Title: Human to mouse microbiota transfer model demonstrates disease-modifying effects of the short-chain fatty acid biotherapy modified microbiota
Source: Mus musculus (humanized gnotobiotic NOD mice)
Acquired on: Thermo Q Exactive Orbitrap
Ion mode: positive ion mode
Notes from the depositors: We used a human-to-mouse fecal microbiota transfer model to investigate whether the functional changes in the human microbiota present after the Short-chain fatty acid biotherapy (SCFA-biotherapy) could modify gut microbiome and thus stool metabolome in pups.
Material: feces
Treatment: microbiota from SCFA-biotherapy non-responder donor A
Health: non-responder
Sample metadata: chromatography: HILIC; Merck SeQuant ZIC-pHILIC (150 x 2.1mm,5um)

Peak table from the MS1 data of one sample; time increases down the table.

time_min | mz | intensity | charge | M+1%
16.99 | 426.1986 | 1.1e6 | - | -
17.00 | 249.1451 | 3.0e6 | - | -
17.00 | 309.0867 | 9.6e5 | - | -
17.02 | 491.3005 | 1.7e6 | - | -
17.03 | 585.1633 | 1.6e6 | - | -
17.03 | 307.2496 | 1.4e6 | - | -
17.03 | 319.2117 | 9.4e5 | - | -
17.05 | 265.1300 | 3.8e6 | - | -
17.05 | 675.1744 | 1.5e6 | - | -
17.05 | 227.1143 | 1.5e6 | - | -
17.05 | 372.2286 | 1.3e6 | - | -
17.05 | 233.1502 | 1.3e6 | - | -
17.06 | 186.6183 | 2.3e6 | - | -
17.06 | 255.1707 | 2.1e6 | - | -
17.06 | 319.2007 | 2.0e6 | - | -
17.06 | 563.2301 | 2.0e6 | - | -
17.06 | 327.1474 | 2.0e6 | 1 | 20
17.08 | 654.2460 | 3.4e6 | 1 | 29
17.08 | 637.3155 | 3.3e6 | 1 | 35
17.08 | 449.2401 | 1.7e6 | 1 | 26
17.08 | 717.4676 | 1.4e6 | - | -
17.08 | 319.2232 | 1.1e6 | - | -
17.08 | 675.2691 | 1.0e6 | - | -
17.09 | 379.1006 | 2.0e6 | - | -
17.09 | 423.1357 | 1.1e6 | - | -
17.11 | 359.1157 | 4.6e6 | 1 | 17
17.11 | 452.2249 | 3.2e6 | - | -
17.12 | 218.1251 | 1.1e6 | - | -
17.14 | 395.0735 | 2.4e6 | - | -
17.14 | 319.1926 | 1.5e6 | - | -
17.14 | 363.1510 | 1.3e6 | - | -
17.14 | 837.2277 | 8.6e5 | - | -
17.15 | 293.1712 | 2.2e6 | - | -
17.15 | 402.1623 | 1.2e6 | - | -
17.15 | 817.3011 | 1.0e6 | 1 | 34
17.15 | 279.6866 | 8.8e5 | - | -
17.17 | 705.1850 | 1.6e6 | - | -
17.17 | 362.1685 | 1.1e6 | - | -
17.20 | 387.1623 | 1.8e6 | 1 | 19
17.20 | 374.1193 | 1.3e6 | - | -
